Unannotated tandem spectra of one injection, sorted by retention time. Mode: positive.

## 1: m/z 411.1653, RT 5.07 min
strong (>30%): 173.0964 215.1068 227.1077 241.1227 259.1335 269.1172 283.1334 287.1277 301.1439 305.1391 329.1388 333.1335 347.1495 357.1331 365.1611 375.1445 393.1563 411.1697

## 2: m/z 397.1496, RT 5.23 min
strong (>30%): 187.1116 241.1226 245.1164 259.1328 273.1122 287.1280 287.1642 305.1387 315.1225 315.1591 333.1333 333.1709 343.1553 351.1423 361.1279 361.1657 379.1342 379.1853

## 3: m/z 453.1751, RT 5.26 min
strong (>30%): 109.0651 283.1332 311.1276 325.1436 343.1541 371.1486 389.1591 417.1529 435.1662 453.1813
medium (5-30%): 173.0966 199.1124 269.1172 297.1484 327.1597 329.1391 353.1390 399.1443

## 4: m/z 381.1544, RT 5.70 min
strong (>30%): 187.1117 229.1224 243.1380 271.1310 275.1260 289.1418 299.1257 299.1623 317.1362 317.1732 335.1467 345.1305 345.1682 363.1408 363.1793 381.1505
medium (5-30%): 215.1071 327.1576

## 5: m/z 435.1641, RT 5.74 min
strong (>30%): 435.1610
medium (5-30%): 107.0853 157.1013 171.1166 283.1321 297.1472 311.1262 325.1424 343.1533 353.1369 353.1747 371.1458 371.1901 373.1617 389.1556 399.1350 417.1466 417.1940

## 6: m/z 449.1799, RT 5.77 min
strong (>30%): 449.1850
medium (5-30%): 83.0494 119.0859 145.1014 157.1017 265.1227 279.1389 293.1540 297.1491 325.1419 339.1599 357.1697 367.1541 385.1650 385.2021 413.1570 431.1641 431.2138

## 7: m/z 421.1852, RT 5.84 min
strong (>30%): 339.1597 357.1705 385.1646 403.1779 421.1889
medium (5-30%): 119.0857 211.1130 213.1272 241.1223 269.1533 283.1328 297.1490 311.1642 329.1762 343.1552 357.1331 367.1553 375.1826

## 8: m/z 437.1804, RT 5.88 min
strong (>30%): 419.1681 437.1848
medium (5-30%): 89.0599 107.0858 109.0647 117.0547 173.0957 177.0904 229.1227 257.1167 313.1417 327.1591 355.1541 373.1633 377.1579 391.1754 401.1557 401.1992

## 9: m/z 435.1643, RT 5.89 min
strong (>30%): 435.1609
medium (5-30%): 157.1010 161.0957 163.0747 241.1212 279.1367 297.1461 311.1624 325.1785 353.1416 353.1736 371.1445 371.1888 389.1550 399.1336 399.1863 417.1455 417.1940

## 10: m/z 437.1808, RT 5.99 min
strong (>30%): 419.1662 437.1838
medium (5-30%): 89.0598 109.0650 119.0857 161.0962 177.0912 199.1120 267.1382 309.1487 313.1439 327.1590 355.1539 357.1712 359.1498 373.1648 391.1749 401.1566

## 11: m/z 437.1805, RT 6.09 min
strong (>30%): 373.1646 419.1678 437.1837
medium (5-30%): 109.0647 119.0858 171.1173 187.1121 281.1539 285.1489 327.1596 331.1540 345.1680 355.1540 355.1917 359.1487 391.1753 401.1542 401.2038

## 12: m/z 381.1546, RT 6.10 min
strong (>30%): 157.1014 215.1070 229.1233 243.1388 257.1164 257.1553 271.1339 271.1671 299.1279 299.1646 317.1388 317.1750 335.1492 345.1331 345.1702 363.1443 363.1825 381.1490

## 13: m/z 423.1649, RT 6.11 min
strong (>30%): 341.1753 359.1512 359.1859 387.1859 405.1458 405.2018 423.1604
medium (5-30%): 109.0650 157.1010 159.1174 161.0959 199.1125 299.1334 299.1649 313.1432 345.1337 387.1436 388.1879

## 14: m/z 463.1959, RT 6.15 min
strong (>30%): 93.0700 107.0859 109.0650 119.0856 145.1013 159.0805 159.1174 161.0965 163.0758 173.0965 197.1327 335.1642 353.1757 381.2075 399.1805 417.1926 427.1737 445.1872

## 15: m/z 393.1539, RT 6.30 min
strong (>30%): 329.1753 375.1813 393.1521
medium (5-30%): 171.1170 241.1221 255.1381 269.1180 269.1528 283.1377 283.1665 287.1281 301.1442 311.1643 329.1379 347.1491 347.1870 357.1702 375.1431

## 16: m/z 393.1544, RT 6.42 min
strong (>30%): 329.1755 357.1701 375.1815 393.1519
medium (5-30%): 157.1013 225.1275 241.1226 255.1384 269.1213 269.1538 283.1695 287.1639 301.1443 311.1639 315.1590 329.1377 347.1489 375.1419

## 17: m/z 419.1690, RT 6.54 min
strong (>30%): 419.1665
medium (5-30%): 107.0853 109.0646 119.0852 157.1009 187.1113 295.1681 327.1584 337.1431 337.1795 341.1744 355.1541 355.1932 357.1660 373.1603 383.1892 401.1517 401.2050

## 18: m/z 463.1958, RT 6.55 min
strong (>30%): 463.2001
medium (5-30%): 95.0857 107.0854 119.0859 133.1013 149.0966 159.1172 173.0961 175.1119 185.0960 255.1380 353.1756 381.1684 381.2066 399.1793 417.1912 427.1729 445.1810

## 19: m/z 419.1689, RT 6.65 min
strong (>30%): 419.1676
medium (5-30%): 107.0857 109.0650 133.1009 161.0962 199.1119 235.1485 267.1373 281.1540 309.1848 327.1595 337.1797 355.1542 355.1916 373.1635 383.1866 401.1489 401.2031

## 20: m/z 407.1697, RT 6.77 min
strong (>30%): 389.1534 407.1649
medium (5-30%): 107.0855 173.0961 183.1162 227.1051 269.1524 283.1317 283.1646 315.1575 325.1407 325.1780 343.1517 343.1892 361.1613 371.1453 371.1867 389.1948

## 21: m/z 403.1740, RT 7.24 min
strong (>30%): 403.1728
medium (5-30%): 83.0492 93.0697 107.0853 119.0853 121.1010 133.1008 149.0958 157.1012 159.1167 173.0961 223.1489 339.1576 339.1950 357.1692 367.1904 385.1605 385.2040

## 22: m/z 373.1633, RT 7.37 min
strong (>30%): 373.1622
medium (5-30%): 107.0856 171.1172 225.1275 267.1383 281.1533 309.1507 309.1853 327.1591 327.1959 329.1739 355.1509 355.1930
weak (<5%): 173.0961 183.1167 195.1172 197.1328 239.1421

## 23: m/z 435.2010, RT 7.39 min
strong (>30%): 417.1876 435.2044
medium (5-30%): 95.0855 105.0702 107.0855 109.0649 119.0856 121.1015 133.1015 145.1013 183.1172 311.1644 353.1734 353.2125 371.1850 371.2229 389.1949 399.1776

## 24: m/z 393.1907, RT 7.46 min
strong (>30%): 329.1763 375.1804 393.1938
medium (5-30%): 107.0858 119.0855 145.1015 159.1174 171.1169 189.0910 241.1225 255.1389 269.1549 283.1694 311.1641 315.1593 347.1857 357.1702 376.1820

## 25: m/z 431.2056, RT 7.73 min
strong (>30%): 81.0699 93.0699 95.0853 107.0854 119.0855 157.1015 171.1178 183.1175 197.1322 307.1695 339.1972 367.1901 367.2310 369.2057 385.2008 395.2250 413.1970 413.2399

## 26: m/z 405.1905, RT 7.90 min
strong (>30%): 405.1880
medium (5-30%): 81.0700 95.0856 107.0858 109.0649 119.0857 121.1013 145.1010 147.0804 171.1172 173.0962 174.1280 313.1794 327.1602 341.1749 359.1848 369.1697 387.1765

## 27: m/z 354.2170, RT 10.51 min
strong (>30%): 318.2404
medium (5-30%): 178.1202 192.0995 354.2170

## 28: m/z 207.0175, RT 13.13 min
strong (>30%): 115.9641 133.9747
medium (5-30%): 116.9720 156.9907 165.9911 184.0017

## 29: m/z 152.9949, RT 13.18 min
strong (>30%): 89.0020 98.0073 100.0143 111.9684 112.0180 117.9595 129.9790
medium (5-30%): 79.9966 88.0043 88.9525 97.0096 98.0173 101.0113 109.0197 111.0203 115.9640 135.9701 140.9754

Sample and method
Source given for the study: environmental samples
Acquired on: Q Exactive
This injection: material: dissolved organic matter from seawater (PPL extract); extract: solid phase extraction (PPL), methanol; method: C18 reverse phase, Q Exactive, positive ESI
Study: Lab ETNP 2017 and 2018
